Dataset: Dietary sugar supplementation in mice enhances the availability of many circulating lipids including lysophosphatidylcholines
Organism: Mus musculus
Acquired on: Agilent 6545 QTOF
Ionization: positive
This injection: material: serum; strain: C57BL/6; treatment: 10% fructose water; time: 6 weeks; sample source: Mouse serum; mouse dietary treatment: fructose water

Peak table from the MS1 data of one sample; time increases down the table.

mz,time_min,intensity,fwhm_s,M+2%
733.6,12.51,6.7e2,6,-
701.5,12.52,3.7e2,3,-
571.4,12.52,2.9e2,7,-
858.7,12.54,3.2e2,9,-
704.5,12.54,2.9e2,5,-
892.5,12.55,2.8e2,4,-
596.5,12.63,1.0e3,6,-
385.2,12.63,5.6e2,7,-
286.9,12.63,2.9e2,3,-
616.5,12.64,4.1e2,24,-
304.9,12.64,3.3e2,4,-
760.5,12.65,4.3e2,41,-
638.3,12.65,4.1e2,8,-
712.5,12.66,7.5e2,5,-
224.9,12.66,4.9e2,49,-
356.4,12.66,4.5e2,4,-
642.4,12.67,8.2e2,6,-
421.3,12.67,8.1e2,6,-
434.8,12.67,5.0e2,14,-
456.8,12.68,5.4e2,9,-
669.4,12.68,4.9e2,4,-
1095.3,12.68,4.7e2,6,-
257.2,12.68,3.9e2,4,-
645.6,12.69,1.1e3,4,-
435.3,12.69,7.6e2,5,-
1095.1,12.69,7.0e2,7,-
323.2,12.69,4.2e2,4,-
892.5,12.69,3.9e2,10,-
594.8,12.70,1.2e3,4,-
276.3,12.70,6.5e2,7,-
307.3,12.70,6.4e2,5,-
623.6,12.70,5.7e2,4,-
457.3,12.70,5.7e2,4,-
615.6,12.70,4.4e2,5,-
266.2,12.70,4.1e2,6,-
643.3,12.70,3.9e2,6,-
484.4,12.70,3.8e2,16,-
473.3,12.70,3.2e2,4,-
440.9,12.71,1.6e3,264,-
638.8,12.71,8.0e2,38,-
236.9,12.71,7.5e2,9,-
593.6,12.71,5.5e2,10,-
550.9,12.71,4.6e2,7,-
748.8,12.71,4.1e2,6,-
632.8,12.71,4.0e2,9,-
350.3,12.71,3.8e2,4,-
391.3,12.71,3.5e2,3,-
202.9,12.72,1.2e3,11,-
329.2,12.72,9.9e2,4,-
408.3,12.72,7.2e2,8,-
770.8,12.72,7.1e2,8,-
214.9,12.72,6.6e2,8,-
610.8,12.72,3.6e2,6,-
968.8,12.72,3.5e2,8,-
990.7,12.72,2.8e2,7,-
280.3,12.72,1.2e3,10,-
302.2,12.72,7.7e2,6,-
792.8,12.72,7.3e2,9,-
660.8,12.72,5.9e2,24,-
814.8,12.72,5.1e2,18,-
412.9,12.72,4.8e2,6,-
391.2,12.72,3.7e2,10,-
880.7,12.73,3.1e2,4,-
848.5,12.73,3.1e2,7,-
256.3,12.74,1.9e3,9,-
616.8,12.74,1.0e3,19,-
671.6,12.74,7.7e2,4,-
1094.9,12.74,6.8e2,9,-
383.3,12.74,5.4e2,7,-
858.7,12.74,3.9e2,9,-
660.5,12.74,3.8e2,13,-
836.8,12.75,5.0e2,40,-
377.3,12.75,4.7e2,11,-
641.6,12.75,4.0e2,2,-
281.3,12.75,3.0e2,2,-
716.4,12.75,2.9e2,8,-
649.7,12.76,1.4e3,4,-
552.5,12.78,4.7e2,3,-
537.4,12.78,3.3e2,5,-
376.3,12.79,1.5e3,11,-
227.2,12.80,3.8e2,7,-
255.3,12.80,3.6e2,6,-
163.1,12.81,4.9e2,5,-
241.2,12.81,4.6e2,3,-
617.6,12.81,3.7e2,7,-
251.2,12.82,3.6e2,4,-
209.2,12.82,3.4e2,5,-
237.2,12.82,3.3e2,4,-
536.4,12.82,7.4e2,7,-
528.4,12.82,3.7e2,3,-
195.2,12.82,3.3e2,2,-
184.2,12.83,1.9e3,7,-
296.3,12.83,1.3e3,7,-
153.1,12.83,6.9e2,6,-
167.1,12.83,5.5e2,5,-
177.2,12.84,3.7e2,6,-
304.3,12.85,6.2e2,8,-
163.1,12.85,5.3e2,2,-
181.2,12.85,4.3e2,5,-
269.3,12.85,4.2e2,3,-
514.3,12.86,3.9e2,6,-
553.5,12.86,3.2e2,5,-
265.3,12.87,4.2e2,12,-
858.7,12.87,3.1e2,11,-
283.3,12.87,8.9e2,19,-
593.6,12.89,4.5e2,6,-
434.8,12.91,3.0e2,4,-
451.4,12.94,3.8e2,5,-
654.8,12.95,2.7e2,5,-
411.4,12.97,4.8e2,5,-
290.3,12.97,8.1e2,8,-
508.5,13.03,4.2e2,5,-
484.4,13.05,3.4e2,5,-
892.5,13.06,3.7e2,4,-
632.8,13.06,2.9e2,6,-
729.2,13.07,4.6e2,3,-
528.4,13.08,4.1e2,33,-
702.2,13.09,8.0e2,5,-
704.2,13.09,4.0e2,4,-
616.5,13.11,4.1e2,29,-
224.9,13.11,5.1e2,24,-
286.9,13.11,3.8e2,7,-
792.8,13.12,4.0e2,27,-
796.6,13.13,3.6e2,10,-
352.9,13.16,5.2e2,8,-
456.8,13.16,3.0e2,15,-
892.5,13.16,3.5e2,3,-
804.5,13.17,4.8e2,181,-
198.2,13.19,9.3e2,6,-
619.6,13.20,1.8e3,8,-
226.2,13.20,7.7e2,7,-
184.2,13.20,7.4e2,5,-
303.3,13.20,7.0e2,6,-
660.8,13.20,5.1e2,33,-
212.2,13.21,8.2e2,6,-
376.3,13.21,9.6e2,8,-
382.4,13.21,7.1e2,4,-
254.2,13.21,7.0e2,6,-
170.2,13.21,6.8e2,9,-
283.3,13.22,1.0e3,21,-
240.2,13.22,9.3e2,7,-
296.3,13.22,5.7e2,5,-
621.6,13.22,3.9e2,5,-
660.5,13.22,3.6e2,6,-
456.5,13.22,3.1e2,4,-
156.1,13.23,6.8e2,6,-
268.3,13.23,6.6e2,6,-
676.8,13.24,2.9e2,2,-
858.7,13.26,3.3e2,8,-
760.5,13.26,4.6e2,35,-
848.5,13.26,3.6e2,24,-
704.5,13.27,2.8e2,2,-
663.4,13.28,4.1e2,4,-
625.4,13.29,1.1e3,6,-
462.8,13.30,1.1e3,211,-
682.8,13.30,5.1e2,128,-
286.9,13.30,3.0e2,7,-
726.5,13.31,9.0e2,6,-
669.4,13.31,6.0e2,6,-
770.8,13.32,2.8e2,6,-
374.9,13.33,4.1e2,12,-
484.4,13.35,3.1e2,5,-
434.8,13.35,4.0e2,9,-
520.4,13.45,7.3e2,29,-
457.3,13.45,4.8e2,14,-
716.4,13.45,3.4e2,20,-
836.8,13.45,3.1e2,8,-
770.8,13.45,2.7e2,5,-
420.3,13.46,5.4e2,16,-
507.4,13.47,7.5e2,24,-
286.9,13.48,3.9e2,7,-
484.4,13.50,4.2e2,8,-
752.6,13.54,4.0e2,23,-
456.8,13.56,3.3e2,11,-
419.3,13.59,1.9e3,23,-
442.3,13.59,6.5e2,25,-
660.8,13.60,5.2e2,53,-
286.9,13.60,3.5e2,10,-
352.9,13.60,5.9e2,19,-
236.9,13.62,2.8e2,4,-
528.4,13.63,3.7e2,19,-
484.4,13.64,3.4e2,8,-
752.6,13.65,3.5e2,7,-
376.3,13.68,2.8e2,5,-
751.6,13.69,5.0e2,7,-
572.4,13.69,3.8e2,63,-
1394.8,13.71,9.9e2,6,-
1372.8,13.71,8.3e2,6,-
420.3,13.72,2.7e2,2,-
1396.8,13.73,3.4e2,3,-
708.6,13.74,4.3e2,15,-
423.3,13.74,3.5e2,3,-
352.9,13.75,3.9e2,8,-
579.5,13.76,1.3e3,6,-
236.9,13.77,3.2e2,4,-
892.5,13.78,3.7e2,6,-
517.4,13.79,3.3e2,8,-
599.4,13.79,4.9e2,5,-
374.9,13.80,2.9e2,12,-
848.5,13.81,3.5e2,18,-
326.3,13.81,3.4e2,4,-
445.4,13.84,4.5e2,4,-
660.5,13.85,3.5e2,23,-
352.4,13.88,7.0e2,5,-
704.5,13.89,3.0e2,3,-
616.5,13.90,4.5e2,35,-
352.9,13.90,3.9e2,11,-
716.4,13.90,3.7e2,20,-
224.9,13.94,4.2e2,51,-
456.8,13.94,3.7e2,17,-
484.4,13.96,3.2e2,11,-
482.5,13.98,5.2e2,27,-
264.9,13.99,1.3e3,155,-
503.9,13.99,4.4e2,5,-
572.4,14.00,4.0e2,9,-
283.3,14.02,8.9e2,36,-
382.4,14.03,3.0e2,5,-
284.3,14.06,4.6e2,50,-
572.4,14.10,4.1e2,13,-
760.5,14.11,4.6e2,54,-
366.4,14.11,4.2e2,4,-
456.8,14.14,2.8e2,5,-
716.4,14.15,3.2e2,14,-
704.5,14.17,3.0e2,2,-
806.5,14.18,1.7e3,6,-
842.6,14.18,7.4e2,5,-
304.3,14.18,3.8e2,3,-
828.6,14.19,1.8e3,6,23
219.2,14.19,1.7e3,6,-
344.3,14.19,4.8e2,5,-
871.6,14.20,3.1e2,3,-
807.5,14.21,9.0e2,6,-
843.6,14.21,5.1e2,5,-
456.8,14.21,3.2e2,7,-
352.9,14.28,3.2e2,5,-
412.4,14.28,2.9e2,3,-
286.9,14.30,5.1e2,57,-
778.5,14.33,4.1e2,7,-
670.5,14.38,3.5e2,3,-
704.5,14.38,2.8e2,5,-
806.6,14.39,5.4e2,10,-
740.5,14.40,4.3e2,5,-
528.4,14.42,4.5e2,9,-
616.5,14.42,4.3e2,10,-
701.6,14.44,1.6e3,7,-
723.5,14.46,4.0e2,6,-
660.8,14.48,4.0e2,5,-
425.3,14.48,3.6e2,2,-
704.5,14.48,3.1e2,4,-
780.6,14.48,3.1e2,3,-
748.5,14.48,3.0e2,9,-
440.4,14.48,2.8e2,4,-
716.4,14.49,3.7e2,35,-
224.9,14.52,4.2e2,24,-
751.6,14.53,9.4e2,7,-
806.6,14.59,5.4e2,12,-
826.5,14.60,4.2e2,10,-
805.6,14.62,1.5e3,9,-
854.6,14.62,8.9e2,7,-
484.4,14.64,4.0e2,14,-
528.4,14.64,4.0e2,9,-
824.6,14.64,3.7e2,17,-
704.5,14.64,3.3e2,9,-
803.2,14.65,4.6e2,4,-
283.3,14.66,8.3e2,42,-
776.2,14.67,5.4e2,5,-
778.2,14.67,4.2e2,3,-
554.4,14.68,6.4e2,6,-
520.4,14.70,4.5e2,5,-
660.8,14.70,3.0e2,5,-
606.5,14.72,1.2e3,6,-
519.4,14.72,1.0e3,6,-
616.5,14.72,3.9e2,27,-
892.5,14.72,3.7e2,11,-
541.4,14.73,9.7e2,5,-
620.5,14.73,5.5e2,6,-
754.5,14.74,2.9e2,3,-
501.4,14.75,4.7e2,4,-
876.6,14.76,1.4e3,6,-
599.5,14.76,1.5e3,6,-
903.5,14.76,6.7e2,5,-
805.6,14.76,5.3e2,3,-
881.5,14.77,1.5e3,6,-
859.5,14.77,8.9e2,6,-
1101.4,14.77,3.3e2,4,-
877.6,14.78,6.0e2,7,-
284.3,14.78,4.5e2,20,-
484.4,14.78,4.1e2,24,-
1079.5,14.78,3.2e2,4,-
621.6,14.79,7.0e2,7,-
652.5,14.81,1.3e3,5,-
378.3,14.81,3.5e2,4,-
362.3,14.81,1.4e3,6,-
701.7,14.81,1.1e3,6,-
805.6,14.81,3.5e2,8,-
727.7,14.82,4.0e2,5,-
731.7,14.83,3.5e2,3,-
551.3,14.84,4.5e2,5,-
568.4,14.84,3.9e2,4,-
388.4,14.85,1.3e3,5,-
660.8,14.86,3.7e2,4,-
704.5,14.86,3.8e2,6,-
469.4,14.89,4.2e2,3,-
286.9,14.89,3.7e2,6,-
780.6,14.91,5.2e2,13,-
283.3,14.91,8.6e2,34,-
660.5,14.91,3.9e2,34,-
857.5,14.92,4.7e2,6,-
830.6,14.93,1.7e3,14,-
430.4,14.93,1.3e3,7,-
835.5,14.93,3.7e2,5,-
929.5,14.93,3.0e2,5,-
853.6,14.93,2.9e2,4,-
469.4,14.94,1.7e3,7,-
575.5,14.94,6.1e2,6,-
537.5,14.94,6.0e2,7,-
885.6,14.94,4.4e2,5,-
903.6,14.95,5.3e2,5,-
444.4,14.95,4.3e2,7,-
457.3,14.95,3.9e2,4,-
907.5,14.96,6.7e2,7,-
536.5,14.96,1.8e3,6,-
804.6,14.96,8.5e2,9,-
754.6,14.96,7.3e2,6,-
852.6,14.96,5.8e2,9,-
435.4,14.96,5.1e2,6,-
832.6,14.96,3.6e2,9,-
886.6,14.96,3.4e2,3,-
697.5,14.97,1.2e3,5,-
689.6,14.97,9.5e2,7,-
902.6,14.97,9.4e2,5,-
653.4,14.97,6.9e2,6,-
711.5,14.97,6.8e2,6,-
625.5,14.97,6.7e2,7,-
675.4,14.97,6.1e2,6,-
730.5,14.97,5.4e2,9,-
431.4,14.97,4.1e2,4,-
284.3,14.97,4.0e2,9,-
802.5,14.98,4.2e2,9,-
908.5,14.99,5.9e2,8,-
831.6,15.00,8.4e2,13,-
805.6,15.00,4.8e2,8,-
528.4,15.00,4.1e2,48,-
808.6,15.00,3.8e2,8,-
892.5,15.00,3.5e2,17,-
691.4,15.01,5.2e2,4,-
698.5,15.01,5.7e2,6,-
782.6,15.01,4.4e2,9,-
518.5,15.01,4.3e2,3,-
304.3,15.02,1.1e3,2,-
716.4,15.03,3.7e2,7,-
638.8,15.04,3.3e2,3,-
224.9,15.05,3.6e2,9,-
304.3,15.05,1.5e3,4,-
594.8,15.05,3.3e2,6,-
449.4,15.05,3.2e2,6,-
286.9,15.09,3.3e2,14,-
792.6,15.10,4.8e2,12,-
793.6,15.12,3.0e2,4,-
449.4,15.15,3.6e2,8,-
1422.8,15.16,8.5e2,5,-
779.5,15.16,5.5e2,14,-
469.4,15.16,3.9e2,6,-
534.5,15.16,3.0e2,3,-
1400.8,15.18,9.0e2,5,-
736.6,15.18,4.1e2,18,-
616.5,15.18,3.9e2,12,-
1423.8,15.19,6.9e2,6,-
778.5,15.20,8.6e2,14,-
704.5,15.20,3.4e2,13,-
733.9,15.20,4.9e2,6,-
660.5,15.21,3.7e2,24,-
224.9,15.21,3.5e2,4,-
802.5,15.25,1.3e3,7,-
829.6,15.27,4.3e2,9,-
484.4,15.27,3.3e2,2,-
864.5,15.27,3.1e2,4,-
632.5,15.28,3.9e2,2,-
908.5,15.28,2.8e2,13,-
618.5,15.29,7.1e2,5,-
531.4,15.29,5.1e2,4,-
809.6,15.29,3.7e2,6,-
978.5,15.29,3.2e2,3,-
553.4,15.30,5.6e2,6,-
828.6,15.30,7.6e2,9,-
734.6,15.32,9.2e2,6,-
808.6,15.33,1.2e3,11,-
284.3,15.33,4.0e2,5,-
634.5,15.35,3.6e2,4,-
569.4,15.36,8.1e2,5,-
564.4,15.36,5.7e2,6,-
332.3,15.37,1.1e3,8,-
484.4,15.37,3.3e2,5,-
319.3,15.38,4.9e2,6,-
286.9,15.38,4.6e2,29,-
892.5,15.39,3.8e2,7,-
447.3,15.41,3.8e2,30,-
513.3,15.44,4.4e2,5,-
422.4,15.45,6.0e2,6,-
616.5,15.48,4.7e2,135,-
